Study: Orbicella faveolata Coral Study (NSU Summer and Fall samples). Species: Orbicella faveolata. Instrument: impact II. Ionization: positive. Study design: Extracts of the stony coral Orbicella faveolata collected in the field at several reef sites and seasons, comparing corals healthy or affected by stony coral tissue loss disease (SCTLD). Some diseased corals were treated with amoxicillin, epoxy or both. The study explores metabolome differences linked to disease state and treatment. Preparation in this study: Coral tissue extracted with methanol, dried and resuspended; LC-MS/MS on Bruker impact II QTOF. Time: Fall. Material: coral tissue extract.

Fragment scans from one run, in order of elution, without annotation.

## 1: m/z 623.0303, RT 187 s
   mass/charge        rel_int
       269.937             18
       289.944             23
       291.939             14
       331.954             37
       351.960             25
       373.964             13
       393.971             60
       413.977             36
       415.973             28
       455.988             42
       475.994             44
       477.990             70
       540.006            100
       558.018             42

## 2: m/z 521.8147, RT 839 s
   mass/charge        rel_int
       104.106             39
       124.999              5
       184.073            100
       341.305              3

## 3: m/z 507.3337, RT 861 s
   mass/charge        rel_int
        86.096             20
       104.106            100
       124.999             21

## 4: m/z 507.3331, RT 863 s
   mass/charge        rel_int
       104.106            100
       124.999             11
       184.073             39

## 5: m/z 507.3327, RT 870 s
   mass/charge        rel_int
        86.096             11
       104.106            100
       124.999             10
       184.073             38

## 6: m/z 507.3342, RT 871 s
   mass/charge        rel_int
        86.096             12
       104.106            100
       124.999             11
       184.073             38

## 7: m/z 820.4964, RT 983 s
   mass/charge        rel_int
        86.097              3
       111.044              3
       184.073            100
       196.074             10
       277.179             66
       617.475             10
       802.482             11
       820.494             30

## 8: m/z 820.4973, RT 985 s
   mass/charge        rel_int
        86.096              4
       184.073            100
       196.073              8
       249.184             19
       277.179             80
       617.473             10
       802.485             12
       820.494             39

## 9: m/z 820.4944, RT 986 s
   mass/charge        rel_int
        86.096              4
       137.060             34
       184.073             98
       196.073             12
       249.185             18
       277.180            100
       617.475             14
       802.485             18
       820.495             50

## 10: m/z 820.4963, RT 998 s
   mass/charge        rel_int
        86.096              3
       104.107              4
       137.060             30
       138.063              4
       184.073             75
       196.074              9
       249.185             25
       277.180            100
       617.478             15
       635.486              9
       802.485             17
       820.496             47

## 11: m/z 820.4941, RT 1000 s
   mass/charge        rel_int
       111.044              5
       137.060             29
       147.118              3
       184.073             84
       196.073             11
       249.185             25
       277.180            100
       617.475             15
       635.486             10
       802.485             18
       820.496             46

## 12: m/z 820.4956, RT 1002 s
   mass/charge        rel_int
        86.096              4
       111.044              6
       184.073             94
       196.073             12
       231.174             13
       249.185             23
       277.179            100
       617.476             12
       635.486             11
       802.483             14
       820.495             42

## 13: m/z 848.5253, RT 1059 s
   mass/charge        rel_int
        86.096              3
       104.106             11
       184.073             78
       277.216             21
       305.211            100
       379.248              6
       645.508             14
       663.518             11
       830.518             16
       846.567             11
       848.526             49

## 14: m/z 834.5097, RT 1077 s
   mass/charge        rel_int
        86.096              3
       104.107              4
       184.073            100
       277.179             29
       617.478              4
       832.581              6
       834.511             14

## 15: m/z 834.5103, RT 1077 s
   mass/charge        rel_int
        86.096              4
       124.999              3
       184.073            100
       249.185              6
       277.179             35
       617.478              4
       649.501              4
       802.483              3
       832.575              5
       834.509             16

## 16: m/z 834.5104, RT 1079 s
   mass/charge        rel_int
        86.096              3
       104.107              4
       125.000              2
       184.073            100
       249.184              9
       277.179             44
       617.478              6
       649.502              6
       802.481              5
       832.579              5
       834.511             19

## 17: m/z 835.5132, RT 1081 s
   mass/charge        rel_int
        86.097              4
       104.107              3
       137.059             18
       184.073            100
       203.179              3
       231.174              8
       249.185             14
       277.180             74
       341.306              4
       364.212              5
       617.477             10
       649.501              9
       802.483              7
       835.514             16

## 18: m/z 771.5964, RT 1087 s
   mass/charge        rel_int
        86.096              5
       125.000              4
       184.073            100
       185.076             13
       769.590             13

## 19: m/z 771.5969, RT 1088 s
   mass/charge        rel_int
        86.096              5
       125.000              4
       184.073            100
       185.077             13
       769.591             12

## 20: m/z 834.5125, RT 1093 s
   mass/charge        rel_int
       104.107              4
       111.044              3
       137.060             16
       184.073            100
       203.179              3
       249.185             15
       277.180             74
       341.305              5
       617.477              8
       649.503              8
       802.485              7
       832.582              6
       834.510             28

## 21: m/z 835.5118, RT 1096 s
   mass/charge        rel_int
       104.107              4
       137.060             14
       184.073            100
       249.185             13
       277.180             64
       341.307              4
       617.479              8
       649.503              8
       802.484              6
       835.514             13

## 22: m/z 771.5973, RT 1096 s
   mass/charge        rel_int
        86.096              4
       125.000              4
       184.073            100
       185.076             13
       769.590             12

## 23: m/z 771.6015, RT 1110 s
   mass/charge        rel_int
        86.096              4
       124.999              4
       184.073            100
       185.076             12
       769.591             13

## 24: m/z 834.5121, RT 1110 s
   mass/charge        rel_int
       104.107              4
       184.073            100
       277.180             17
       649.502              3
       832.575              6

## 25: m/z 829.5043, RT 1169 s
   mass/charge        rel_int
       104.106              7
       184.073            100
       244.993              3
       829.504             39

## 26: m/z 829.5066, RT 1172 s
   mass/charge        rel_int
       104.106              5
       184.073            100
       829.504             77

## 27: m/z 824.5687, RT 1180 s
   mass/charge        rel_int
       181.123              7
       184.073            100
       199.133             21
       213.148              3
       824.562             13

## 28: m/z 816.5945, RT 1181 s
   mass/charge        rel_int
       104.107             40
       184.073            100
       236.149              5
       814.572             32
       816.594             53

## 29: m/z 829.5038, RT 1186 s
   mass/charge        rel_int
       104.107             15
       132.101              4
       184.073             66
       827.604              8
       829.505            100

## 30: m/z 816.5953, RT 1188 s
   mass/charge        rel_int
       104.106             73
       132.101             25
       146.981             18
       184.072            100
       522.382              5
       798.583              9
       814.572             25
       816.594             97

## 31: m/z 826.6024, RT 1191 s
   mass/charge        rel_int
       104.106             15
       132.102              5
       184.073            100
       824.647              7
       826.600             20

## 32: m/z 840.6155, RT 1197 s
   mass/charge        rel_int
       104.107             25
       132.101              7
       184.073            100
       199.132              5
       838.585              8
       840.617             41

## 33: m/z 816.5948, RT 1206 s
   mass/charge        rel_int
       104.106             99
       132.101             32
       146.981              7
       184.073             69
       236.149              3
       522.382              3
       798.587             10
       814.579             29
       816.596            100

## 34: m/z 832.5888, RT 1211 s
   mass/charge        rel_int
       104.107             30
       184.073            100
       220.036              4
       832.591             51

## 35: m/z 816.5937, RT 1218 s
   mass/charge        rel_int
       104.107             87
       132.101             33
       146.982              7
       184.073             64
       522.379              3
       798.586             13
       814.576             27
       816.595            100

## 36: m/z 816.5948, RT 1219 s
   mass/charge        rel_int
       104.107             85
       132.101             29
       146.982              8
       184.073             64
       522.377              3
       798.588             11
       814.578             29
       816.596            100

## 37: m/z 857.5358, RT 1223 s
   mass/charge        rel_int
       104.107              8
       184.073              4
       857.537            100

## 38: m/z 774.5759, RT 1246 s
   mass/charge        rel_int
        86.096              5
       104.107            100
       132.102             30
       184.073             46
       772.572             77

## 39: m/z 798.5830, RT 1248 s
   mass/charge        rel_int
        86.096              5
       104.107             30
       184.073            100
       795.608             16
       798.588             32

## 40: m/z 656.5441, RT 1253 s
   mass/charge        rel_int
        85.028             51
        95.085             20
       109.101              5
       145.049             17
       656.545            100

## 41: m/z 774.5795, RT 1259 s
   mass/charge        rel_int
       104.106            100
       132.101             33
       184.073             42
       772.570             77

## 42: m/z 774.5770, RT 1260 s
   mass/charge        rel_int
       104.106            100
       132.101             31
       184.073             45
       772.571             77

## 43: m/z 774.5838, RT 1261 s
   mass/charge        rel_int
       104.106            100
       132.102             31
       184.073             39
       772.570             61
       774.584             41

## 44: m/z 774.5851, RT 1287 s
   mass/charge        rel_int
       104.107            100
       132.102             30
       184.073             40
       771.603              5
       774.586             63

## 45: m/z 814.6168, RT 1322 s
   mass/charge        rel_int
        86.097              5
       184.073            100
       276.269             14
       794.654              5
       814.616             83

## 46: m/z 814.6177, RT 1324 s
   mass/charge        rel_int
        86.095              4
       184.073             94
       276.267             14
       814.617            100

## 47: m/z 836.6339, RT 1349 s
   mass/charge        rel_int
       124.999              3
       184.073            100
       236.149             13
       522.380             19
       834.600             14
       836.637             61

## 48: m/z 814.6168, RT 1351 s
   mass/charge        rel_int
       104.106             21
       184.073             64
       276.270              5
       814.617            100

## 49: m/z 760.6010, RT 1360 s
   mass/charge        rel_int
       101.070             45
       125.000              4
       184.073            100
       498.379             15
       758.577              6
       760.600             36

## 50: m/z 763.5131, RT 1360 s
   mass/charge        rel_int
        86.096              4
       101.070             31
       124.999              3
       184.073            100
       761.605              2

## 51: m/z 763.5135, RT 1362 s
   mass/charge        rel_int
        86.096              4
       101.070             44
       124.999              3
       184.073            100
       761.607              2

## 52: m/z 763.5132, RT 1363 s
   mass/charge        rel_int
        86.095              4
       101.070             46
       124.999              3
       184.073            100
       760.603              2

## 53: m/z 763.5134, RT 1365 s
   mass/charge        rel_int
        86.096              4
       101.070             46
       124.999              4
       184.073            100

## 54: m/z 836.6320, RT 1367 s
   mass/charge        rel_int
        86.096              3
       184.073            100
       236.150              8
       522.377             13
       834.599             12
       836.638             46

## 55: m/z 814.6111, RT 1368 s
   mass/charge        rel_int
       104.106             12
       184.073            100
       620.429              3
       814.616             41

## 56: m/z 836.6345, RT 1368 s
   mass/charge        rel_int
        86.096              4
       184.073            100
       236.149             11
       522.380             14
       834.598             15
       836.637             47

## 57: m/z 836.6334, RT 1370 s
   mass/charge        rel_int
        86.096              5
       184.073            100
       236.148             11
       522.379             12
       834.598             13
       836.636             45

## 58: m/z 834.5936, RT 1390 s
   mass/charge        rel_int
        86.096              4
       184.073            100
       522.379              3
       834.601             18

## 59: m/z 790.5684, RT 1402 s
   mass/charge        rel_int
        86.096              9
       184.073            100
       607.506              2
       731.498              2
       790.571             22

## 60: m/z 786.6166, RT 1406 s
   mass/charge        rel_int
        86.096              4
       184.073            100
       236.149              5
       276.269              9
       500.394              3
       522.379              5
       766.616              4
       784.585             10
       786.622             24
